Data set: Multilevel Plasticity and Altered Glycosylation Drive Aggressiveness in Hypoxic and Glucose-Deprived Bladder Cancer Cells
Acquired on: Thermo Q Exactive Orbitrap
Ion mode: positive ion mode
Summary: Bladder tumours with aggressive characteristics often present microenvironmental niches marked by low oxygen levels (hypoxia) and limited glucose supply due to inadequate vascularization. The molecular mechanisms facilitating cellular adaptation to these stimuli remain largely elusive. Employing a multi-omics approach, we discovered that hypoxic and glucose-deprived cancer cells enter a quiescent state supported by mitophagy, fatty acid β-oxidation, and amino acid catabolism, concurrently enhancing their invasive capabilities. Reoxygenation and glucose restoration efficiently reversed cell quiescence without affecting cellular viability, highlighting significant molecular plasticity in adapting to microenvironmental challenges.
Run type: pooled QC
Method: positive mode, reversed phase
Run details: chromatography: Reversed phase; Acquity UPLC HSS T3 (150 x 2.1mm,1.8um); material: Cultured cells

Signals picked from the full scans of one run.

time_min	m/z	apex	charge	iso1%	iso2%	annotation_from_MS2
4.30	199.9752	4.9e5	-	-	-
4.32	287.8884	6.2e5	-	-	-
4.32	113.9664	3.7e5	-	-	-
4.32	133.1012	3.1e5	-	-	-
4.32	151.1117	2.9e5	-	-	-
4.35	230.8897	3.8e5	-	-	-
4.35	286.8916	3.6e5	-	-	-
4.37	82.5377	1.0e6	-	-	-
4.37	84.9603	8.1e5	-	-	-
4.37	144.1382	8.0e5	-	-	-
4.37	126.9897	3.0e5	-	-	-
4.39	226.1800	3.1e6	1	15	-
4.39	244.1905	1.9e6	1	15	-	C13H26NO3+
4.43	150.0371	2.0e6	-	-	-
4.49	216.1593	3.4e5	-	-	-
4.54	212.0197	1.7e6	1	10	10
4.56	180.9897	6.4e5	-	-	-
4.56	155.9905	3.9e5	-	-	-
4.60	109.0227	5.9e5	-	-	-
4.60	173.1648	3.1e5	-	-	-
4.60	169.1222	3.1e5	-	-	-
4.62	89.5073	3.9e6	-	-	-
4.62	300.9201	3.6e5	-	-	-
4.67	110.5221	7.6e5	-	-	-
4.69	73.5325	3.5e5	-	-	-
4.71	110.0204	9.0e6	-	-	-
4.71	81.5212	3.3e6	-	-	-
4.71	155.9934	7.1e5	-	-	-
4.71	111.0808	4.8e5	-	-	-
4.71	99.0142	4.5e5	-	-	-
4.73	109.0227	5.8e5	-	-	-
4.75	301.1407	6.1e5	-	-	-
4.77	145.0351	1.1e6	-	-	-
4.79	274.2737	4.8e6	1	16	-
4.81	84.0814	4.5e6	-	-	-
4.81	88.5097	2.9e5	-	-	-
4.84	154.9901	1.7e7	-	-	-
4.84	182.9851	9.1e6	-	-	-
4.84	152.9948	1.1e6	1	5	15
4.84	328.9148	4.0e5	-	-	-
4.86	318.2999	1.6e6	1	20	-
4.86	230.2477	6.8e5	1	18	-
4.90	125.9863	8.3e6	-	-	-
4.90	271.9161	1.4e6	-	-	-
4.90	312.9425	5.4e5	-	-	-
4.96	109.0227	6.0e5	-	-	-
4.98	143.9967	7.8e5	-	-	-
4.98	183.9886	4.7e5	-	-	-
5.07	109.0227	5.7e5	-	-	-
5.13	81.5212	3.5e6	-	-	-
5.13	138.9952	9.7e5	-	-	-
5.13	82.0144	4.9e5	-	-	-
5.15	112.9671	3.6e6	1	7	-
5.15	158.1538	1.0e6	1	11	-
5.20	192.1381	4.9e6	1	12	-	C12H18NO+
5.28	228.1956	1.1e6	1	14	-	C13H26NO2+
5.28	250.1775	6.1e5	-	-	-
5.33	81.5212	3.2e6	-	-	-
5.33	102.1281	2.9e6	-	-	-
5.35	84.0814	4.5e6	-	-	-
5.43	440.2765	2.5e7	1	22	4	LPC 12:0, C20H42NO7P [M+H]+
5.43	268.1149	6.0e6	2	26	-
5.43	104.1074	4.5e6	1	5	-
5.43	239.6154	3.8e6	2	21	-
5.43	260.1287	3.2e6	2	24	-
5.43	467.2365	1.4e6	2	37	-
5.43	459.2500	1.3e6	2	48	-
5.43	267.6166	1.2e6	-	-	-
5.43	462.2585	9.7e5	1	23	-
5.43	252.1399	9.3e5	2	33	-
5.43	310.0909	7.5e5	2	24	-
5.43	540.2014	6.9e5	1	24	-
5.43	318.0771	4.5e5	2	30	-
5.43	486.2100	4.0e5	2	48	-
5.43	494.1963	3.3e5	2	41	-
5.43	247.6015	3.3e5	2	16	-
5.43	248.6207	3.3e5	-	-	-
5.43	466.7382	3.1e5	-	-	-
5.43	482.2453	2.8e5	-	-	-
5.46	524.2291	7.6e5	1	25	-
5.46	267.1171	3.7e5	-	-	-
5.46	289.5776	3.4e5	2	29	-
5.46	281.5916	3.4e5	-	-	-
5.48	158.1539	2.0e6	1	10	-
5.60	141.9585	4.5e6	-	-	-
5.60	172.1694	6.2e5	-	-	-
5.63	81.5212	3.4e6	-	-	-
5.63	89.5073	3.3e6	-	-	-
5.63	173.1536	4.2e5	-	-	-
5.63	266.2323	3.3e5	-	-	-
5.65	249.2058	3.3e6	1	13	-
5.65	271.1876	6.6e5	1	15	-
5.67	84.0814	4.5e6	-	-	-
5.67	90.5264	4.4e6	-	-	-
5.69	302.3049	2.2e6	1	18	-
5.71	151.0352	1.7e6	1	13	-
5.73	125.9863	8.3e6	-	-	-
5.73	81.5212	3.1e6	-	-	-
5.73	346.3311	4.7e5	1	22	-
5.73	124.0413	4.3e5	-	-	-
5.76	89.5073	3.1e6	-	-	-
5.76	112.9787	5.1e5	-	-	-
5.76	258.2789	3.3e5	-	-	-
5.80	109.0227	5.2e5	-	-	-
5.82	281.0943	5.1e5	1	11	-
5.84	89.5073	3.0e6	-	-	-
5.99	300.2893	3.0e5	1	20	-
6.06	149.0233	2.1e7	1	8	1
6.06	177.0545	8.8e6	1	10	-
6.06	245.0782	3.0e6	1	13	-
6.06	223.0963	2.8e6	1	12	-	C12H14O4 [M+H]+
6.06	229.1044	5.9e5	1	13	-
6.06	261.0520	5.2e5	-	-	-
6.06	180.0379	4.5e5	2	20	-
6.06	121.0286	3.6e5	-	-	-
6.06	307.0484	3.6e5	-	-	-
6.06	190.0497	3.3e5	-	-	-
6.06	323.0207	3.2e5	-	-	-
6.06	155.5284	3.1e5	-	-	-
6.08	84.0814	4.7e6	1	7	-
6.08	172.0518	6.0e5	2	18	-
6.08	109.0227	4.9e5	-	-	-
6.12	181.9881	2.4e6	-	-	-
6.14	89.0089	8.4e5	-	-	-
6.16	123.0405	3.0e6	-	-	-
6.16	125.0380	4.9e5	-	-	-
6.16	95.0444	2.8e5	-	-	-
6.18	94.0456	1.6e6	-	-	-
6.18	109.0227	4.8e5	-	-	-
6.18	372.3104	4.5e5	1	22	-
6.18	99.0141	2.9e5	-	-	-
6.25	84.0814	4.2e6	-	-	-
6.25	110.5221	6.4e5	-	-	-
6.29	327.0077	1.5e6	1	10	103
6.29	317.1356	7.0e5	1	17	-
6.29	277.1431	6.7e5	1	17	-
6.29	331.0017	4.7e5	-	-	-
6.31	89.5073	2.4e6	-	-	-
6.33	81.5212	3.2e6	-	-	-
6.33	214.1259	6.4e5	1	10	-	C11H19NOS [M+H]+
6.38	153.9932	2.4e6	-	-	-
6.38	154.0048	3.5e5	-	-	-
6.40	98.0141	1.4e6	-	-	-
6.44	270.9192	3.9e5	-	-	-
6.46	167.0127	5.5e6	-	-	-
6.46	97.9918	2.0e6	-	-	-
6.46	398.3260	5.3e5	1	23	-	C23H44NO4+
6.53	184.0028	5.4e5	-	-	-
6.55	330.3361	2.6e6	1	23	2	C20H44NO2+
6.57	109.0227	4.1e5	-	-	-
6.59	84.0814	4.4e6	-	-	-
6.59	374.3624	6.9e5	1	24	-
6.61	415.2109	4.2e6	1	27	5
6.61	432.2376	3.7e6	1	25	4
6.61	81.5212	2.9e6	-	-	-
6.61	453.1668	1.8e6	1	26	6
6.61	437.1929	1.4e6	1	26	4
6.61	279.1378	8.6e5	1	16	25
6.61	102.5359	6.3e5	-	-	-
6.61	135.0805	6.0e5	-	-	-
6.61	294.1129	4.2e5	-	-	-
6.61	247.5959	3.6e5	2	24	-
6.64	295.1099	1.4e6	1	14	7
6.66	109.0227	4.0e5	-	-	-
6.72	102.0343	6.7e6	1	2	-
6.72	89.5073	1.9e6	-	-	-
6.72	186.1852	3.8e5	-	-	-
6.74	168.0161	3.3e5	-	-	-
6.79	81.5212	2.9e6	-	-	-
6.79	109.0226	3.6e5	-	-	-
6.98	227.2003	7.0e5	1	15	-	C14H27O2+
7.00	81.5212	2.9e6	-	-	-
7.05	400.3416	7.0e6	1	25	4	C23H46NO4+
7.05	415.2110	6.8e5	1	26	-
7.05	437.1930	4.2e5	1	27	-
7.05	453.1669	3.7e5	1	31	-
7.07	255.9439	5.5e5	-	-	-
7.11	109.0227	3.4e5	-	-	-
7.13	111.0395	7.7e5	-	-	-
7.18	149.0597	7.2e5	1	11	-	C9H9O2+
7.18	337.1042	3.9e5	1	25	-
7.18	502.2923	3.4e5	1	30	-
7.20	81.5212	2.7e6	-	-	-
7.20	99.5316	4.3e5	-	-	-
7.22	544.3393	3.0e5	1	30	-
7.27	426.3572	3.9e6	1	29	4	C25H48NO4+
7.27	139.0178	1.6e6	-	-	-
7.27	164.0668	3.4e5	-	-	-
7.29	174.1277	5.5e6	1	13	1	2,2,4-Trimethyl-1,2-dihydroquinoline, C12H15N [M+H]+
7.33	219.1742	4.1e5	1	16	-
7.33	237.1847	3.3e5	-	-	-
7.33	201.1637	3.1e5	-	-	-
7.33	259.1666	2.8e5	-	-	-
7.35	109.5219	2.1e6	-	-	-
7.37	342.3362	3.0e5	-	-	-
7.42	358.3675	1.0e6	1	24	-	C22H48NO2+
7.42	402.3938	4.1e5	1	27	-
7.44	84.0814	3.7e6	-	-	-
7.44	200.2008	5.1e5	1	12	-
7.46	414.3573	3.9e5	1	27	-
7.57	368.3520	4.3e5	1	24	-
7.59	496.3393	3.9e5	1	26	-
7.68	139.9878	5.1e5	-	-	-
7.70	185.0233	3.2e5	-	-	-
7.73	122.5473	5.0e5	-	-	-
7.84	496.3393	1.5e6	1	27	-	LPC 16:0, C24H50NO7P [M+H]+
7.84	104.1074	4.2e5	-	-	-	C5H14NO+
7.84	267.6468	3.1e5	2	26	-
7.88	428.3731	5.8e6	1	27	5
7.88	81.5212	1.8e6	-	-	-
7.88	480.3081	3.5e5	1	31	-
7.88	327.0777	3.4e5	-	-	-
7.90	267.1717	4.3e5	-	-	-
7.95	522.3550	8.3e5	1	28	-	LPC 18:1, C26H52NO7P [M+H]+
7.95	111.0206	6.3e5	-	-	-
7.95	280.6546	3.4e5	2	24	-
8.04	156.9907	3.3e5	-	-	-
8.08	265.2160	8.9e5	1	21	-
8.10	480.3081	4.5e5	1	25	-	LPE 18:1, C23H46NO7P [M+H]+
8.13	438.2975	6.5e5	1	22	-	C21H44NO6P [M+H]+
8.19	522.3550	1.2e6	1	31	6	LPC 18:1, C26H52NO7P [M+H]+
8.19	104.1074	4.9e5	-	-	-	C5H14NO+
8.19	280.6546	3.9e5	2	27	-
8.24	125.9864	4.0e6	-	-	-
8.24	112.9671	1.8e6	-	-	-
8.24	308.2792	8.7e5	1	18	-	C16H38NO4+
8.24	247.2266	5.5e5	1	15	-
8.24	245.1745	3.5e5	-	-	-
8.24	352.3054	3.3e5	-	-	-
8.24	151.0964	3.0e5	-	-	-
8.26	291.2526	7.6e5	1	18	-
8.26	355.2240	3.3e5	-	-	-
8.46	399.2504	1.6e6	1	18	-
8.46	163.0753	7.0e5	1	10	-	C10H11O2+
8.60	313.1430	1.3e7	1	20	2
8.60	335.1249	4.3e6	1	20	2
8.60	351.0988	2.0e6	1	19	6
8.60	91.0547	1.6e6	1	9	-
8.60	319.1512	6.3e5	1	21	-
8.62	143.1066	3.2e5	-	-	-
8.64	364.2689	5.9e5	1	21	-
8.71	269.2472	5.2e5	-	-	-
8.75	84.0814	3.6e6	-	-	-
8.75	149.0112	7.2e5	1	19	-
8.75	83.0610	6.2e5	-	-	-
8.77	279.1585	1.3e8	1	18	2
8.77	301.1405	1.6e7	1	18	2
8.77	223.0962	3.1e6	1	12	-
8.77	285.1668	1.3e6	1	18	-
8.77	318.6453	1.2e6	2	36	-
8.77	437.2079	1.1e6	2	68	-
8.77	363.1108	8.3e5	1	17	-
8.77	302.0695	5.6e5	-	-	-
8.77	404.1374	5.5e5	1	25	-
8.77	563.3180	5.1e5	1	46	-
8.77	641.2615	5.1e5	-	-	-
8.77	298.1322	4.8e5	2	43	-
8.77	167.0337	4.4e5	-	-	-
8.77	429.2190	3.9e5	-	-	-
8.77	378.0864	3.2e5	-	-	-
8.77	305.6196	3.0e5	-	-	-
8.77	326.1934	2.9e5	1	21	-
8.80	149.0232	1.9e8	1	9	1
8.80	205.0858	2.8e7	1	13	-
8.80	317.1144	5.4e6	1	18	8
8.80	121.0285	3.9e6	1	8	-
8.80	190.0497	3.7e6	1	12	-	C10H8NO3+
8.80	200.0831	1.1e6	2	18	-
8.80	579.2916	1.0e6	1	37	9
8.80	220.5963	4.4e5	2	24	-
8.84	508.4873	3.0e5	-	-	-
8.84	273.1844	2.9e5	-	-	-
8.99	261.2421	6.7e5	1	17	-
9.02	322.2948	3.6e5	-	-	-
9.02	305.2682	3.1e5	1	16	-
9.04	170.1175	3.2e5	-	-	-
9.04	172.1331	3.0e5	-	-	-
9.08	482.3237	5.7e5	1	28	-
9.08	369.3512	3.6e5	1	29	-
9.08	785.5856	2.9e5	-	-	-
9.22	524.3707	6.7e5	1	30	-	LPC 18:0, C26H54NO7P [M+H]+
9.22	172.1331	4.8e5	-	-	-	C9H18NO2+
9.33	308.2580	5.1e5	1	21	-
9.49	466.3291	2.9e5	1	27	-
9.51	403.2324	5.4e5	-	-	-
9.58	502.3159	3.4e6	1	31	-	C29H44NO6+
9.58	485.2894	2.2e6	1	31	-	C29H41O6+
9.58	507.2715	5.0e5	-	-	-
9.58	523.2453	4.3e5	-	-	-
9.58	133.1012	2.9e5	-	-	-
9.61	280.2632	5.4e5	1	21	-
9.70	275.2579	6.1e5	1	18	-
9.70	336.3104	3.1e5	-	-	-
9.70	380.3371	2.9e5	-	-	-
9.88	251.0466	1.8e6	1	13	-
9.90	758.5666	1.1e6	1	47	-	PC 34:2, C42H80NO8P [M+H]+
9.90	784.5822	5.6e5	-	-	-
9.90	352.3206	3.0e5	-	-	-
9.92	732.5515	1.7e6	1	46	12
9.92	703.5728	8.6e5	1	45	23
9.92	706.5361	5.6e5	1	42	12	PC 30:0, C38H76NO8P [M+H]+
10.13	730.5360	2.9e5	-	-	-
10.15	256.2633	1.9e6	1	17	-
10.15	176.1433	9.8e5	-	-	-
10.31	564.4683	5.1e5	-	-	-
10.33	654.3303	1.1e6	-	-	-
10.33	637.3038	6.3e5	-	-	-
10.38	282.2789	2.3e6	1	20	-
10.38	563.4658	1.5e6	-	-	-	C35H63O5+
10.40	102.1281	3.0e6	-	-	-
10.44	169.1698	5.3e5	-	-	-	C10H21N2+
10.51	136.0160	3.0e5	-	-	-
10.54	315.2526	1.6e6	1	18	-	Dibutyl sebacate, C18H34O4 [M+H]+
10.54	332.2791	3.0e5	-	-	-
10.56	420.3315	2.3e6	1	24	-
10.56	270.2788	2.1e6	1	18	-	C17H36NO+
10.56	171.1379	6.4e5	-	-	-
10.58	94.0656	3.0e5	-	-	-
10.63	335.2212	4.1e5	1	21	-
10.65	135.9785	3.5e5	-	-	-
10.72	108.0811	6.8e5	-	-	-	C7H10N+
10.72	282.2213	5.0e5	-	-	-	C20H28N+
10.72	106.0655	3.3e5	-	-	-
10.76	228.1956	4.7e6	1	13	-	C13H26NO2+
10.76	226.1800	2.3e6	1	14	-	C13H24NO2+
10.76	479.4277	1.8e6	-	-	-
10.76	489.4120	1.4e6	-	-	-
10.76	113.1076	1.1e6	-	-	-	C6H13N2+
10.76	465.4121	6.8e5	-	-	-
10.76	244.1905	5.2e5	-	-	-
10.76	212.0197	5.0e5	-	-	-
10.76	487.3963	4.9e5	-	-	-
10.76	209.1535	4.9e5	-	-	-
10.76	208.1695	4.2e5	-	-	-
10.76	136.0161	4.0e5	-	-	-
10.76	499.3963	4.0e5	-	-	-
10.81	192.0840	1.1e6	-	-	-	C11H14NS+
10.83	130.0652	3.6e5	-	-	-
10.85	136.0215	4.8e7	-	-	-	C7H6NS+
10.85	150.0371	5.4e6	1	9	-	C8H8NS+
10.85	144.9821	3.1e6	-	-	-
10.85	138.0172	1.4e6	-	-	-
10.85	475.3964	3.6e5	-	-	-
10.90	554.1748	4.7e5	-	-	-
10.90	371.1008	3.0e5	-	-	-
10.92	244.1905	1.4e6	1	13	-	C13H26NO3+
10.96	117.1025	3.2e6	-	-	-	C5H13N2O+
10.96	124.0870	4.3e5	-	-	-
10.99	178.0684	1.3e6	-	-	-	C10H12NS+
10.99	164.0527	7.4e5	-	-	-	C9H10NS+
10.99	478.4155	3.4e5	-	-	-
11.03	271.2742	3.2e5	-	-	-
11.08	136.0306	2.9e5	-	-	-
11.12	136.0269	3.7e5	-	-	-
11.12	136.0121	3.0e5	-	-	-
11.16	173.1648	5.9e5	-	-	-
11.19	504.4311	8.9e5	-	-	-
11.19	518.4469	7.4e5	-	-	-
11.19	539.4275	5.9e5	-	-	-
11.21	502.4156	5.0e5	-	-	-
11.21	136.0641	3.2e5	-	-	-
11.23	173.0855	8.8e5	-	-	-
11.28	89.0715	1.1e6	-	-	-
11.30	284.2945	1.9e6	1	20	-
11.34	503.4275	2.4e6	-	-	-	C33H59OS+
11.34	505.4432	2.3e6	1	35	-
11.34	491.4276	2.2e6	1	35	-	C32H59OS+
11.34	517.4433	2.1e6	-	-	-
11.34	493.4433	2.0e6	1	37	-	C32H61OS+
11.34	501.4119	1.4e6	-	-	-	C33H57OS+
11.34	481.4434	1.4e6	1	35	-
11.34	529.4433	1.3e6	-	-	-
11.34	507.4592	1.2e6	-	-	-
11.34	527.4276	1.1e6	1	38	-	C35H59OS+
11.34	495.4592	9.2e5	1	38	-
11.34	480.4312	5.9e5	-	-	-
11.34	469.4435	5.8e5	-	-	-
11.34	526.4649	3.8e5	-	-	-
11.34	553.4430	3.7e5	-	-	-
11.34	537.4118	3.5e5	-	-	-
11.37	515.4276	1.9e6	1	37	-
11.37	477.4121	1.1e6	-	-	-	C31H57OS+
11.37	513.4120	9.8e5	1	39	-
11.37	467.4278	7.6e5	-	-	-
11.37	541.4432	7.4e5	1	38	-
11.37	525.4119	5.9e5	1	39	-
11.37	490.4155	4.9e5	-	-	-
11.37	363.2526	4.7e5	1	26	-
11.37	483.4592	4.6e5	-	-	-
11.37	511.3964	3.3e5	-	-	-
11.37	455.4272	3.0e5	-	-	-
11.37	489.4662	2.9e5	-	-	-
11.39	477.4662	3.0e5	-	-	-
11.46	195.1226	3.8e5	-	-	-
11.46	310.3101	3.5e5	-	-	-
11.48	551.4274	3.0e5	-	-	-
11.52	530.4467	5.2e5	-	-	-
11.52	135.9797	3.3e5	-	-	-
11.55	136.0160	4.1e5	-	-	-
11.55	136.0258	3.4e5	-	-	-
